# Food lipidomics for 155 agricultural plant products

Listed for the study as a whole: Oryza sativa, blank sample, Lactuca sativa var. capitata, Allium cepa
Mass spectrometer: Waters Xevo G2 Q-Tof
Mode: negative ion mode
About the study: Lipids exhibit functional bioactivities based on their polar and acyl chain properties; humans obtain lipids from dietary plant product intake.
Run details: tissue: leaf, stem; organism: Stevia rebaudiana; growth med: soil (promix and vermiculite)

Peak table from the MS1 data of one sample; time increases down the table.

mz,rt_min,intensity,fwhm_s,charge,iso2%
476.382,4.60,4.4e2,5,-,-
812.541,4.60,3.6e2,4,-,-
872.549,4.60,2.1e2,4,-,-
965.639,4.61,7.4e2,5,-,-
842.586,4.61,6.2e2,7,-,-
852.577,4.61,4.8e2,4,-,-
851.595,4.61,4.7e2,7,-,-
1015.657,4.61,2.1e2,7,-,-
898.586,4.62,4.0e2,4,1,-
848.582,4.62,2.8e2,10,-,-
673.477,4.62,2.1e2,6,-,-
961.586,4.63,1.6e2,4,-,-
106.041,4.64,2.9e2,4,-,-
800.559,4.64,2.3e2,6,-,-
669.443,4.64,2.2e2,9,-,-
873.594,4.64,2.2e2,6,-,-
933.504,4.65,7.0e2,6,-,-
826.549,4.65,3.6e2,5,-,-
824.548,4.65,3.0e2,5,-,-
1591.161,4.65,2.0e2,3,-,-
828.573,4.66,7.0e2,5,-,-
971.535,4.66,1.9e2,5,-,-
136.053,4.66,1.7e2,8,-,-
915.548,4.67,2.8e2,4,-,-
815.579,4.67,2.4e2,4,1,-
944.571,4.67,1.9e2,5,-,-
1587.168,4.67,1.8e2,3,-,-
918.543,4.67,1.8e2,7,-,-
367.357,4.68,5.5e2,4,-,-
598.512,4.68,4.4e2,3,-,-
571.489,4.68,2.9e2,4,-,-
715.529,4.68,2.3e2,4,-,-
144.883,4.68,2.2e2,4,-,-
934.492,4.68,5.1e2,4,-,-
794.558,4.68,5.1e2,4,1,-
571.501,4.68,2.3e2,5,-,-
123.056,4.68,1.5e2,9,-,-
857.606,4.69,7.0e2,5,1,-
806.593,4.69,3.8e2,4,-,-
1004.475,4.69,3.2e2,4,-,-
853.542,4.69,2.5e2,4,-,-
991.648,4.69,2.2e2,5,-,-
873.615,4.69,1.7e2,3,-,-
833.610,4.69,1.6e2,7,-,-
842.603,4.70,3.3e2,4,-,-
814.551,4.70,2.3e2,5,-,-
1001.536,4.71,4.7e2,5,1,-
1049.567,4.71,4.6e2,3,-,-
1000.499,4.71,3.5e2,2,-,-
1023.544,4.71,2.5e2,2,-,-
142.883,4.71,2.3e2,8,-,-
925.511,4.71,1.7e2,5,-,-
993.508,4.72,7.4e2,7,-,-
1005.528,4.72,3.3e2,7,-,-
995.537,4.73,2.9e2,3,-,-
980.521,4.73,2.5e2,4,-,-
144.879,4.73,2.4e2,5,-,-
995.485,4.73,2.1e2,3,-,-
989.540,4.74,7.4e2,4,-,-
944.492,4.74,5.0e2,3,1,-
1014.533,4.74,4.2e2,2,-,-
670.456,4.74,3.5e2,3,-,-
1019.504,4.74,2.9e2,5,-,-
994.545,4.74,2.6e2,3,-,-
999.516,4.74,2.2e2,4,-,-
197.809,4.74,2.0e2,3,-,-
159.974,4.74,1.8e2,8,-,-
942.480,4.75,5.7e2,6,-,-
693.451,4.75,5.4e2,8,-,-
1025.549,4.75,2.6e2,3,1,-
822.569,4.75,2.2e2,3,-,-
1013.545,4.76,5.2e2,6,-,-
967.529,4.76,5.0e2,8,-,-
137.010,4.76,4.2e2,2,-,-
800.538,4.77,4.0e2,7,-,-
1010.525,4.77,3.0e2,7,-,-
842.591,4.77,1.7e2,6,-,-
158.978,4.77,5.8e2,7,-,-
1036.563,4.77,2.2e2,2,-,-
879.538,4.77,1.6e2,5,-,-
1009.561,4.79,5.3e2,4,-,-
1000.523,4.79,5.1e2,6,-,-
994.496,4.79,3.9e2,8,-,-
996.490,4.79,3.4e2,7,-,-
826.574,4.79,1.8e2,8,-,-
903.667,4.81,6.7e2,6,-,-
1000.539,4.81,2.5e2,8,-,-
874.660,4.83,3.0e2,5,-,-
806.574,4.83,2.9e2,7,-,-
914.616,4.86,4.7e2,6,-,-
943.569,4.86,2.0e2,7,-,-
906.540,4.86,1.8e2,6,-,-
803.572,4.87,2.4e2,3,-,-
919.565,4.87,1.6e2,7,-,-
880.643,4.88,4.8e2,6,-,-
905.643,4.88,2.4e2,3,-,-
801.540,4.88,1.8e2,2,-,-
930.658,4.88,4.9e2,1,-,-
971.536,4.88,2.3e2,5,-,-
1001.527,4.88,2.0e2,2,-,-
